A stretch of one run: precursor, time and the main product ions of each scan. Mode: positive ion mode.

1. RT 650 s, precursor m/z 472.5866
n|m/z (Th)|RA
1|97.9078|30
2|105.0909|35
3|109.1212|40
4|119.1108|32
5|124.0669|35
6|135.0298|32
7|139.1403|44
8|165.0516|41
9|186.2250|41
10|195.7885|40
11|226.0982|34
12|228.2256|38
13|244.1600|32
14|311.3836|27
15|336.3553|27
16|369.4236|55
17|387.3232|31
18|428.4446|34
19|431.5282|28
20|454.5114|30
21|469.7381|34
22|470.4772|100

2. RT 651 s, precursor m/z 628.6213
n|m/z (Th)|RA
1|115.1102|8
2|121.1240|8
3|124.1134|12
4|140.1693|8
5|257.2952|8
6|262.2328|7
7|313.3401|11
8|321.2161|8
9|330.3971|9
10|341.3816|8
11|359.1078|8
12|369.4275|8
13|457.3980|8
14|510.6822|10
15|511.6808|8
16|518.6877|9
17|520.6837|9
18|560.6190|100
19|561.6264|20
20|606.7816|10
21|625.4588|8
22|626.7770|8

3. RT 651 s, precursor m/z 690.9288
n|m/z (Th)|RA
1|115.1350|17
2|149.1661|17
3|152.1129|19
4|155.1345|17
5|172.1134|25
6|204.1773|16
7|215.1701|16
8|225.1993|16
9|334.2984|18
10|489.5959|16
11|510.6725|18
12|522.7050|20
13|531.6903|17
14|538.7031|20
15|542.6750|17
16|560.6265|18
17|563.7155|16
18|627.6882|16
19|687.7751|23
20|688.7662|25
21|688.9113|22
22|690.9344|100

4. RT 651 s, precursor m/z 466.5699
n|m/z (Th)|RA
1|111.1216|4
2|181.0952|3
3|186.2326|3
4|198.2400|3
5|240.2478|4
6|242.3039|5
7|254.3027|4
8|255.3081|5
9|268.3179|3
10|282.3376|5
11|289.3619|4
12|331.3524|4
13|408.4876|3
14|409.9796|3
15|421.4497|3
16|433.4216|3
17|450.5421|4
18|451.5421|3
19|460.3174|3
20|464.5572|13
21|464.7081|3
22|466.5693|100

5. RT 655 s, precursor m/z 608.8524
n|m/z (Th)|RA
1|105.0967|30
2|109.1315|30
3|124.0299|34
4|124.1495|31
5|133.1260|31
6|177.1653|40
7|239.1668|34
8|239.2347|35
9|419.1183|31
10|482.6690|72
11|492.6979|55
12|494.6782|48
13|520.7395|56
14|521.7931|39
15|522.7245|37
16|538.7696|39
17|540.7733|32
18|590.7989|35
19|605.7729|61
20|606.7477|100
21|606.8351|32
22|608.8539|89

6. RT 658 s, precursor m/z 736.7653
n|m/z (Th)|RA
1|133.1270|22
2|135.1625|13
3|164.0551|44
4|182.0713|12
5|183.8947|11
6|184.1281|100
7|184.1528|14
8|298.3708|17
9|483.2701|13
10|496.4177|12
11|539.7606|14
12|551.4940|23
13|577.7032|14
14|598.6898|13
15|607.5768|27
16|608.5804|27
17|663.6642|66
18|663.7087|13
19|663.7875|14
20|664.6484|17
21|664.6716|17
22|734.0485|15

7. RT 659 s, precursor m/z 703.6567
n|m/z (Th)|RA
1|129.9485|11
2|162.1349|14
3|166.1438|20
4|184.1271|100
5|184.2076|14
6|185.1397|10
7|291.3248|10
8|397.3817|11
9|522.3875|12
10|540.8004|15
11|560.6684|10
12|607.5774|31
13|608.5779|12
14|610.1042|12
15|646.5753|11
16|663.6531|14
17|685.6479|29
18|685.7892|12
19|686.6569|38
20|687.6375|16
21|701.6225|86
22|701.7498|10

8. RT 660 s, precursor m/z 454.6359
n|m/z (Th)|RA
1|111.1491|8
2|120.9495|10
3|138.1702|8
4|311.2657|5
5|349.3487|5
6|349.8468|7
7|352.7234|6
8|354.2074|6
9|360.4384|6
10|391.3653|11
11|393.3264|8
12|393.7208|6
13|413.3893|8
14|417.4537|6
15|423.1559|8
16|435.8419|7
17|436.6600|8
18|452.3318|7
19|452.5009|6
20|452.6559|100
21|452.7064|6
22|452.7873|8

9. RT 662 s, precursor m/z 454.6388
n|m/z (Th)|RA
1|185.7769|6
2|187.0935|4
3|232.9395|4
4|242.2213|5
5|395.1002|4
6|452.6574|100

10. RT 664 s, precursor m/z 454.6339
n|m/z (Th)|RA
1|452.6529|100

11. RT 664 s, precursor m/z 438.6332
n|m/z (Th)|RA
1|109.1328|58
2|121.0274|79
3|151.1305|95
4|152.1120|95
5|154.1443|68
6|177.2151|83
7|178.2172|79
8|181.1514|68
9|221.0732|62
10|245.1391|88
11|269.2693|58
12|301.7856|82
13|327.8307|82
14|337.1363|77
15|348.3696|65
16|377.4473|64
17|377.9303|73
18|392.3149|100
19|420.4688|71
20|429.0544|71
21|436.4035|56
22|436.4896|80

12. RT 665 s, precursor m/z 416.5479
n|m/z (Th)|RA
1|93.0983|100
2|95.1117|96
3|118.1208|75
4|120.1258|80
5|149.0675|66
6|165.1427|76
7|234.8435|53
8|246.3110|68
9|259.1740|53
10|263.3192|68
11|313.2998|71
12|319.3193|67
13|322.2539|65
14|327.2874|67
15|349.3313|59
16|371.3117|62
17|373.3948|59
18|377.2001|58
19|396.2903|89
20|401.4243|56
21|410.7228|61
22|414.4138|56

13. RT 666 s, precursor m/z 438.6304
n|m/z (Th)|RA
1|76.0000|52
2|125.1244|51
3|159.0016|81
4|163.0837|60
5|174.1889|100
6|176.1123|54
7|186.2319|61
8|197.2285|64
9|215.1670|52
10|241.1230|56
11|275.9605|54
12|279.3196|52
13|303.3294|90
14|308.2906|86
15|323.2049|84
16|335.2785|56
17|338.2739|52
18|373.3117|83
19|376.3910|79
20|387.4328|69
21|395.4056|73
22|420.5122|54

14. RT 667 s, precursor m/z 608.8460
n|m/z (Th)|RA
1|123.1508|28
2|199.2440|36
3|221.2402|37
4|254.8694|28
5|264.8781|31
6|285.2319|29
7|337.3934|29
8|375.4313|28
9|466.6714|29
10|492.6965|33
11|494.6750|46
12|496.6909|30
13|520.7339|100
14|521.7321|44
15|522.7419|29
16|538.7515|53
17|555.7509|28
18|571.6769|33
19|590.7809|42
20|605.7561|40
21|606.6927|36
22|606.8727|75

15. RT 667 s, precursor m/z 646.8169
n|m/z (Th)|RA
1|111.1225|17
2|124.1222|46
3|152.1210|17
4|171.1507|24
5|172.1248|17
6|175.1033|24
7|183.0846|19
8|185.1754|16
9|224.1924|15
10|227.1581|21
11|297.3654|19
12|351.3534|17
13|351.3944|17
14|363.3988|15
15|379.2934|16
16|466.6652|38
17|496.6858|23
18|538.7570|20
19|551.4053|21
20|644.7919|26
21|644.8473|29
22|646.8161|100

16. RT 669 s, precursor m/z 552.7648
n|m/z (Th)|RA
1|121.1380|11
2|126.0287|12
3|147.1611|15
4|265.3033|11
5|281.3530|11
6|283.3430|13
7|311.3893|20
8|435.9389|12
9|464.6537|24
10|482.6678|18
11|492.6942|29
12|493.6976|25
13|494.6990|19
14|510.7121|14
15|520.7413|22
16|532.6954|17
17|534.7102|17
18|535.7179|19
19|537.7307|12
20|550.7100|24
21|550.7819|100
22|552.7643|44

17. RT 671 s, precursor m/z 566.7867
n|m/z (Th)|RA
1|110.0967|32
2|119.1424|29
3|124.1193|27
4|149.0692|32
5|151.0663|31
6|171.9035|28
7|259.1344|35
8|265.3327|32
9|292.3483|78
10|300.3734|74
11|305.2618|31
12|464.6557|30
13|479.6689|31
14|507.0336|30
15|510.7154|100
16|511.7100|47
17|520.7349|93
18|521.7336|74
19|522.7079|30
20|564.7078|30
21|564.8085|46
22|566.7806|62

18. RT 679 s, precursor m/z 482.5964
n|m/z (Th)|RA
1|101.0732|14
2|169.2031|16
3|203.1302|14
4|203.2520|14
5|226.2810|65
6|227.2876|23
7|229.8672|15
8|244.2918|14
9|252.2982|17
10|254.0760|17
11|254.3193|100
12|258.3146|47
13|268.3336|16
14|282.3497|26
15|286.3522|24
16|425.2845|17
17|443.4642|17
18|445.7403|17
19|475.1405|15
20|478.6961|15
21|479.9452|16
22|481.0739|17

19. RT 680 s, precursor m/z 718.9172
n|m/z (Th)|RA
1|123.1343|22
2|139.1163|14
3|184.0993|14
4|265.2950|21
5|307.3022|15
6|324.3363|15
7|326.3838|19
8|350.3468|14
9|377.1906|14
10|384.2307|16
11|438.5274|15
12|517.5921|14
13|522.6750|29
14|551.5876|15
15|575.5848|48
16|576.5826|27
17|577.5982|58
18|578.5973|25
19|578.6544|15
20|660.6799|20
21|716.8981|40
22|718.9135|100

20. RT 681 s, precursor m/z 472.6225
n|m/z (Th)|RA
1|108.1119|56
2|118.1149|47
3|121.1329|40
4|123.0749|63
5|145.1351|48
6|147.1275|55
7|202.9046|48
8|209.1827|43
9|216.1436|44
10|240.2115|47
11|277.9603|51
12|279.3110|51
13|340.4138|47
14|341.4124|63
15|344.2875|39
16|415.7609|46
17|444.5295|37
18|469.6648|100
19|470.5198|45
20|470.6556|64

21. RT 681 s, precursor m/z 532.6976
n|m/z (Th)|RA
1|95.1104|11
2|124.1201|13
3|149.0703|12
4|151.1895|11
5|184.2256|12
6|209.2229|11
7|245.2167|12
8|247.2726|9
9|248.2772|12
10|276.3015|12
11|280.3477|12
12|347.3413|10
13|369.4470|9
14|432.4856|9
15|487.5139|13
16|490.5651|12
17|518.7033|13
18|518.7350|18
19|529.5568|11
20|529.6951|29
21|530.7048|27
22|532.6968|100

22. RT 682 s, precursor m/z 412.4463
n|m/z (Th)|RA
1|95.1040|7
2|97.0820|7
3|118.1113|8
4|119.1094|8
5|128.1689|7
6|146.1282|7
7|157.1178|7
8|158.1882|12
9|159.1918|8
10|162.0855|7
11|165.8019|7
12|172.2085|7
13|186.2209|16
14|188.1411|7
15|243.2244|7
16|255.1775|6
17|298.3417|9
18|302.2138|7
19|369.2618|10
20|370.3170|6
21|399.8440|8
22|412.4470|100

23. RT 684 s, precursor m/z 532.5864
n|m/z (Th)|RA
1|110.0806|12
2|123.1267|15
3|133.0969|13
4|147.1308|14
5|158.9726|11
6|207.1376|11
7|252.2845|15
8|263.1419|13
9|264.2882|58
10|265.2887|18
11|276.2485|24
12|278.2675|12
13|278.2926|13
14|341.7570|16
15|402.9184|11
16|408.2630|12
17|476.4204|12
18|485.4576|14
19|489.5289|13
20|529.5975|24
21|530.5885|26
22|532.5880|100

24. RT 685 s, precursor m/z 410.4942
n|m/z (Th)|RA
1|125.0920|16
2|128.1259|8
3|135.1364|13
4|137.1126|10
5|137.1498|8
6|139.0936|10
7|158.1761|42
8|159.1827|9
9|179.2025|9
10|186.2128|11
11|189.0503|9
12|217.1874|10
13|239.2823|8
14|265.3054|13
15|284.3413|9
16|291.1837|13
17|292.1241|8
18|299.3602|8
19|343.2702|10
20|394.4589|9
21|408.2665|10
22|410.4937|100

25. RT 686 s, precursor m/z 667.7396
n|m/z (Th)|RA
1|111.0978|7
2|121.1179|9
3|124.1095|7
4|159.1488|7
5|191.1911|7
6|211.2360|14
7|226.9631|7
8|247.2759|7
9|252.3064|28
10|264.3055|100
11|265.3067|19
12|280.3029|7
13|282.3206|20
14|292.3450|7
15|300.3391|7
16|318.3511|10
17|324.3810|7
18|612.7012|7
19|618.6985|8
20|630.7039|25
21|631.7086|7
22|663.8546|7

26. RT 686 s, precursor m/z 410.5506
n|m/z (Th)|RA
1|109.1332|18
2|137.1733|8
3|158.1969|100
4|159.1582|10
5|159.2034|11
6|162.0961|21
7|172.2146|12
8|173.9854|12
9|186.2353|30
10|187.2410|16
11|217.1382|10
12|238.2155|15
13|267.2560|14
14|305.0015|11
15|308.1379|11
16|337.9384|14
17|338.3442|10
18|348.7057|15
19|362.3503|11
20|363.3084|11
21|377.4492|9
22|408.4754|10

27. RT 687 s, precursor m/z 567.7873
n|m/z (Th)|RA
1|102.1197|26
2|124.1578|26
3|160.1354|30
4|200.9916|32
5|312.3892|22
6|401.4859|27
7|464.6530|27
8|467.6930|31
9|506.7145|34
10|510.7094|100
11|511.7175|44
12|512.7406|24
13|520.7332|34
14|521.7302|28
15|547.7557|22
16|550.7097|23
17|564.7574|26

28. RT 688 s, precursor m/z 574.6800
n|m/z (Th)|RA
1|98.1275|4
2|110.1012|5
3|122.1085|5
4|175.1992|5
5|195.1765|5
6|196.1841|6
7|205.8403|6
8|225.2276|5
9|235.2393|5
10|291.3167|4
11|310.3301|5
12|321.2965|5
13|334.8719|5
14|339.3911|4
15|397.4093|5
16|521.6865|4
17|571.4202|6
18|571.6784|6
19|571.7606|8
20|572.6838|5
21|572.7372|9
22|574.6793|100

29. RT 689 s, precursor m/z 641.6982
n|m/z (Th)|RA
1|79.9797|9
2|109.1340|8
3|121.1336|9
4|166.1340|10
5|255.3008|11
6|277.3423|10
7|340.3828|11
8|359.3616|9
9|501.8252|9
10|510.7810|10
11|520.7205|22
12|521.7352|10
13|574.6823|21
14|575.6882|17
15|583.7798|9
16|602.7650|10
17|603.7739|9
18|620.8232|10
19|630.7151|10
20|639.5842|9
21|639.8635|9
22|641.6983|100

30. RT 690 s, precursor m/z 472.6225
n|m/z (Th)|RA
1|111.1118|40
2|116.1039|36
3|124.1255|43
4|130.1348|43
5|135.1560|40
6|151.1219|40
7|182.2003|41
8|261.2146|37
9|305.3822|28
10|309.2963|28
11|340.4171|44
12|358.4351|36
13|391.4694|26
14|401.4727|22
15|427.4439|27
16|428.4908|29
17|429.4832|49
18|445.2784|40
19|469.4478|22
20|469.6733|100
21|470.4520|27
22|470.6606|40

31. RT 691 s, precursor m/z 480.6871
n|m/z (Th)|RA
1|94.9847|2
2|125.1684|2
3|133.1363|2
4|271.1783|3
5|403.0150|2
6|407.1966|2
7|422.4699|2
8|441.3010|2
9|444.8246|2
10|464.6518|11
11|464.6973|2
12|465.6529|5
13|478.6703|5
14|480.6886|100

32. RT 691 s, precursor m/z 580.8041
n|m/z (Th)|RA
1|106.0959|26
2|159.0135|29
3|218.0454|31
4|281.7795|30
5|323.3932|30
6|340.4078|28
7|480.7004|26
8|482.6552|26
9|492.6925|100
10|493.6997|53
11|494.7079|31
12|510.7069|47
13|520.7292|78
14|521.7245|47
15|521.8114|30
16|522.7493|44
17|524.7285|31
18|539.7648|27
19|562.7534|53
20|578.8266|50
21|580.7997|26

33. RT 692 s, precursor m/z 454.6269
n|m/z (Th)|RA
1|117.1143|78
2|149.0336|65
3|176.1767|74
4|254.8259|67
5|265.2577|100
6|322.3413|66
7|342.4229|70
8|368.0938|83
9|393.1993|68
10|400.2241|58
11|414.6827|57
12|420.9164|82
13|438.6715|71
14|452.7086|78

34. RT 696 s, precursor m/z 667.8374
n|m/z (Th)|RA
1|117.0596|31
2|121.1034|33
3|125.1647|32
4|133.1302|34
5|149.1736|37
6|211.2686|35
7|256.1379|38
8|304.7549|31
9|356.3392|33
10|379.3018|32
11|458.8190|33
12|459.1214|31
13|466.6714|52
14|510.7103|82
15|511.7146|100
16|513.7393|41
17|582.8553|33
18|620.7959|33
19|630.8133|47
20|648.8146|55
21|650.9541|36
22|664.9627|33

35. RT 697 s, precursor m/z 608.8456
n|m/z (Th)|RA
1|110.1248|26
2|121.1357|27
3|278.2668|23
4|311.3430|48
5|313.3654|25
6|321.3626|25
7|357.4119|24
8|492.6906|34
9|510.7000|51
10|520.7267|100
11|520.8636|24
12|521.7367|41
13|526.6967|28
14|538.7452|38
15|539.7439|37
16|554.7658|27
17|590.7928|91
18|591.8026|26
19|606.7194|64
20|606.8174|42
21|606.8668|31
22|608.8503|72

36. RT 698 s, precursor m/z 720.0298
n|m/z (Th)|RA
1|184.1255|40
2|197.1360|15
3|206.1897|15
4|308.3819|22
5|335.3143|14
6|352.2849|14
7|393.2926|14
8|466.6711|29
9|467.4554|15
10|467.6707|49
11|510.7029|36
12|511.7092|16
13|523.7589|17
14|575.6697|43
15|577.6899|61
16|578.6809|25
17|578.7420|16
18|717.0003|26
19|717.5508|14
20|717.8741|22
21|718.0140|17
22|720.0310|100

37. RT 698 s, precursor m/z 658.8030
n|m/z (Th)|RA
1|111.1180|11
2|124.1188|10
3|144.1818|9
4|147.1620|10
5|231.2843|8
6|271.1264|9
7|298.3014|9
8|332.3574|12
9|335.3179|9
10|357.3142|9
11|402.4532|11
12|495.5650|9
13|510.6898|9
14|522.7527|9
15|536.7871|10
16|539.7484|8
17|555.2482|10
18|589.6510|20
19|591.6577|9
20|607.5644|9
21|655.7655|10
22|658.8005|100

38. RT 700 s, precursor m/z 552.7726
n|m/z (Th)|RA
1|102.0876|15
2|107.1213|18
3|114.1260|15
4|127.1510|16
5|177.1553|15
6|282.0273|15
7|283.3487|26
8|464.6575|42
9|482.6813|19
10|492.6948|72
11|493.7079|34
12|507.7278|17
13|509.7008|31
14|510.7133|36
15|511.7149|18
16|520.7351|22
17|532.7021|19
18|534.7256|63
19|535.7228|36
20|549.7344|39
21|550.7905|100
22|552.7697|49

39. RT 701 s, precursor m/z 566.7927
n|m/z (Th)|RA
1|109.1395|33
2|116.1054|33
3|123.1514|32
4|127.1465|29
5|133.1235|36
6|151.1327|37
7|153.9649|29
8|159.0059|35
9|266.1509|33
10|311.3877|36
11|465.6675|32
12|468.6503|29
13|492.7051|45
14|492.7563|30
15|510.7130|70
16|511.7227|43
17|520.7391|100
18|521.7371|79
19|522.7620|30
20|549.7599|29
21|564.6905|37
22|564.8187|55

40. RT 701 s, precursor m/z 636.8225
n|m/z (Th)|RA
1|107.1157|26
2|125.1325|29
3|137.1691|27
4|144.1455|26
5|178.2286|33
6|181.2110|25
7|219.8727|25
8|263.3108|25
9|309.2094|29
10|337.3766|100
11|339.3860|57
12|340.3924|32
13|342.4040|25
14|465.6708|50
15|482.6846|29
16|483.6713|56
17|508.7004|26
18|510.7176|32
19|511.7089|25
20|522.7535|35
21|582.8607|29
22|634.7740|33

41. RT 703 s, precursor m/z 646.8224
n|m/z (Th)|RA
1|97.1038|16
2|109.1351|16
3|111.1234|19
4|121.0233|16
5|122.1347|14
6|127.9028|16
7|139.1246|15
8|141.1698|14
9|147.1226|16
10|149.9600|14
11|166.1537|13
12|199.0353|15
13|212.2712|14
14|217.2269|15
15|273.2614|15
16|466.6669|27
17|522.7493|23
18|523.7590|14
19|540.5582|15
20|643.7048|18
21|644.7181|23
22|646.8229|100

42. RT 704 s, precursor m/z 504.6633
n|m/z (Th)|RA
1|124.1201|22
2|124.1578|26
3|138.1812|25
4|153.1539|23
5|166.1435|23
6|241.0788|25
7|278.3261|25
8|291.2831|28
9|335.3689|23
10|356.9123|30
11|359.4031|27
12|361.4450|25
13|370.4319|27
14|420.4303|33
15|433.3488|33
16|466.6741|24
17|477.0171|23
18|496.3008|24
19|501.5832|22
20|501.6740|100
21|502.6771|33
22|504.6620|100

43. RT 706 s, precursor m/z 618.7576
n|m/z (Th)|RA
1|110.1005|31
2|124.1179|56
3|137.1049|37
4|166.1379|100
5|179.1190|33
6|247.2757|40
7|263.3250|28
8|282.3514|38
9|283.3307|34
10|284.3401|32
11|293.2865|33
12|306.3289|34
13|339.3278|32
14|392.3861|28
15|492.6703|31
16|522.6937|36
17|538.7374|30
18|544.3372|51
19|571.6396|30
20|577.4957|33
21|616.6534|43
22|616.7428|40

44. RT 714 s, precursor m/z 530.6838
n|m/z (Th)|RA
1|122.1319|10
2|124.1196|10
3|151.1373|18
4|204.1037|9
5|294.3606|7
6|331.2513|7
7|393.3502|7
8|432.3375|10
9|455.0291|9
10|474.3784|8
11|479.1362|10
12|493.6977|12
13|499.6615|13
14|502.0196|8
15|504.7138|7
16|517.6675|11
17|526.4718|8
18|527.5809|11
19|527.6846|9
20|528.4763|8
21|528.7054|100
22|530.6904|16

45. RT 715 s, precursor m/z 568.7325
n|m/z (Th)|RA
1|95.1173|22
2|121.1365|24
3|149.1763|34
4|199.1213|24
5|287.3320|26
6|311.3875|54
7|464.6605|34
8|466.6628|25
9|467.6799|28
10|478.6932|29
11|492.6956|53
12|510.6582|27
13|510.7127|44
14|511.7194|39
15|518.6774|22
16|520.7371|45
17|521.7357|33
18|548.6978|51
19|549.7343|24
20|566.7347|100
21|566.7947|30
22|568.7314|54

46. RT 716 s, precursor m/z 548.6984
n|m/z (Th)|RA
1|107.1162|19
2|123.1461|20
3|124.1254|17
4|125.1219|17
5|135.1582|25
6|203.2313|17
7|269.0091|19
8|357.2501|20
9|385.2864|20
10|454.9709|19
11|464.6575|24
12|492.6924|100
13|505.5728|18
14|508.6943|60
15|509.6972|22
16|510.7012|33
17|520.7298|16
18|520.7997|18
19|531.7044|19
20|532.7048|17
21|534.7032|24
22|546.7516|30

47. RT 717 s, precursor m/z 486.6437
n|m/z (Th)|RA
1|109.0965|16
2|150.1117|13
3|159.0137|17
4|175.1975|13
5|181.1524|17
6|226.1667|13
7|229.1901|13
8|305.2882|15
9|307.3202|19
10|389.3477|20
11|441.4853|13
12|442.4926|15
13|443.5262|17
14|447.4833|15
15|463.7957|15
16|465.2612|16
17|467.5239|13
18|482.5378|12
19|483.5603|13
20|483.6731|100
21|484.6714|80
22|484.7398|16

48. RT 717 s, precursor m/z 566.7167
n|m/z (Th)|RA
1|109.1308|32
2|123.1242|31
3|135.1561|49
4|151.1929|31
5|225.0681|34
6|233.0506|32
7|254.3190|85
8|261.7484|42
9|264.2794|45
10|308.3811|36
11|464.6530|100
12|507.7183|34
13|510.7114|67
14|520.7319|58
15|521.7354|38
16|549.6971|32
17|564.7576|46
18|564.8013|39
19|564.8845|35

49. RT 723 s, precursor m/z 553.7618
n|m/z (Th)|RA
1|139.1825|16
2|165.0857|16
3|476.1081|20
4|479.6719|16
5|492.6850|100
6|493.6890|59
7|496.6817|16
8|508.6853|79
9|509.6873|42
10|510.6959|57
11|511.7063|38
12|520.7255|35
13|534.7044|34
14|534.8389|18
15|535.7209|18
16|536.6823|22
17|550.7767|30
18|550.8750|19
19|551.5238|15
20|551.6234|18
21|551.7845|59
22|553.7634|97

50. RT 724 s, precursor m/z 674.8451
n|m/z (Th)|RA
1|109.1119|17
2|124.1191|21
3|127.1031|10
4|130.1356|12
5|150.1076|11
6|165.1505|11
7|166.1435|100
8|167.1525|16
9|179.1571|16
10|258.0434|15
11|306.3348|14
12|327.2952|12
13|349.4098|13
14|367.0679|12
15|466.6681|23
16|509.6838|10
17|540.4537|11
18|578.7449|16
19|589.6955|10
20|638.1741|11
21|651.8878|15
22|671.8965|12

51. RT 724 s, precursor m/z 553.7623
n|m/z (Th)|RA
1|269.9075|27
2|282.3497|34
3|298.8517|23
4|315.2835|24
5|404.0783|22
6|492.6873|89
7|493.6912|88
8|494.6901|23
9|496.6823|25
10|497.8867|25
11|508.6863|100
12|509.6900|58
13|510.7026|67
14|511.7042|48
15|532.7114|22
16|534.7117|70
17|535.7164|44
18|535.8245|24
19|536.7297|39
20|550.7826|78
21|551.7885|61
22|553.7603|23

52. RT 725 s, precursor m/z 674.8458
n|m/z (Th)|RA
1|111.1233|10
2|119.1191|11
3|124.1199|23
4|126.1034|11
5|135.0484|13
6|163.1428|13
7|165.1435|12
8|166.1436|100
9|166.1735|17
10|167.1873|15
11|168.1553|11
12|169.9518|11
13|195.1156|13
14|323.2692|11
15|466.6594|15
16|467.6617|12
17|482.6777|12
18|510.7032|11
19|610.8071|12
20|672.7935|21
21|672.8340|21
22|674.8428|24

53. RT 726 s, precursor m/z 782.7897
n|m/z (Th)|RA
1|124.1215|23
2|147.0233|50
3|184.1241|100
4|187.1755|13
5|215.2174|12
6|297.3639|12
7|375.3428|13
8|466.6652|14
9|466.7385|15
10|480.6809|13
11|508.6855|12
12|524.7416|14
13|597.6545|20
14|599.6750|20
15|600.6684|19
16|721.6691|21
17|723.7014|16
18|725.5129|12
19|725.7038|14
20|780.7554|16
21|781.0395|31
22|782.7885|72

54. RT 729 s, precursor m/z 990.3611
n|m/z (Th)|RA
1|132.1379|8
2|133.1458|4
3|163.0479|5
4|243.1057|5
5|480.1991|5
6|480.6911|77
7|480.7579|6
8|481.6973|42
9|481.7795|4
10|482.6709|100
11|483.6734|39
12|503.3006|4
13|510.7109|6
14|522.7477|11
15|523.7520|11
16|524.7363|5
17|724.0471|5

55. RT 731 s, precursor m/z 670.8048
n|m/z (Th)|RA
1|107.0934|12
2|124.1204|33
3|125.1136|11
4|148.1255|11
5|148.1643|17
6|149.1703|12
7|162.1485|22
8|164.1536|13
9|165.1562|12
10|166.1427|100
11|211.1634|11
12|245.1766|12
13|281.2190|11
14|297.3590|12
15|404.3970|11
16|405.4892|11
17|412.4911|16
18|508.7108|11
19|510.7034|15
20|668.6703|12
21|668.7985|11
22|670.8057|62

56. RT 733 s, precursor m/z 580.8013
n|m/z (Th)|RA
1|109.1335|19
2|174.1479|19
3|282.0950|25
4|296.2391|18
5|311.3826|22
6|442.4060|18
7|466.6609|17
8|492.6918|100
9|493.6973|44
10|494.6995|39
11|510.7087|20
12|520.7262|32
13|521.7361|21
14|522.7441|27
15|523.7537|21
16|525.7352|19
17|526.7355|20
18|562.7514|39
19|577.3229|18
20|578.6948|19
21|578.7405|27
22|578.8231|56

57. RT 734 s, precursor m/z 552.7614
n|m/z (Th)|RA
1|126.1416|11
2|213.1721|11
3|267.2884|9
4|345.3685|9
5|384.8430|9
6|464.6503|40
7|466.6595|10
8|490.7755|10
9|492.6897|37
10|493.6934|26
11|497.6880|9
12|507.7100|14
13|508.6861|100
14|509.6891|40
15|510.7081|32
16|511.7053|20
17|520.7316|11
18|534.7108|17
19|535.7240|13
20|550.7853|25
21|550.9146|10
22|552.7632|45

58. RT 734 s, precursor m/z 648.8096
n|m/z (Th)|RA
1|122.1061|37
2|135.1527|52
3|139.1263|33
4|141.1430|42
5|141.1673|40
6|142.1635|37
7|143.1235|100
8|211.2635|42
9|248.9757|44
10|263.8412|33
11|283.1211|39
12|296.3350|36
13|350.3707|38
14|405.4110|33
15|425.2714|33
16|467.6713|33
17|522.7514|59
18|538.7380|37
19|631.7977|35
20|645.8230|46
21|646.7318|53
22|646.8092|72

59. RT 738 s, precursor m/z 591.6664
n|m/z (Th)|RA
1|124.1243|14
2|147.1236|10
3|174.2019|14
4|220.1620|9
5|222.1755|9
6|262.3276|9
7|281.3400|11
8|305.3304|9
9|311.3805|12
10|370.4475|9
11|445.7279|10
12|493.6864|9
13|519.7939|11
14|520.7346|10
15|535.7703|9
16|536.7095|11
17|538.7468|15
18|538.7549|21
19|544.6005|11
20|546.8205|10
21|588.8447|10
22|591.6685|100

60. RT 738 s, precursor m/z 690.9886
n|m/z (Th)|RA
1|109.1071|12
2|132.1339|12
3|135.1215|13
4|181.1631|15
5|182.1425|14
6|183.1302|11
7|183.2001|13
8|186.1531|14
9|191.1172|11
10|217.2249|13
11|339.3752|13
12|396.3507|11
13|481.7398|15
14|494.7103|17
15|523.7560|14
16|524.2000|12
17|652.8355|12
18|687.7932|14
19|688.7553|12
20|688.8699|33
21|689.1964|16
22|690.9856|100

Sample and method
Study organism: Pseudomonas aeruginosa group
MS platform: maXis
Setting: pH 6
Material: sputum culture in artificial CF medium
Study: WinCF pH Experiments
Tags: cystic fibrosis
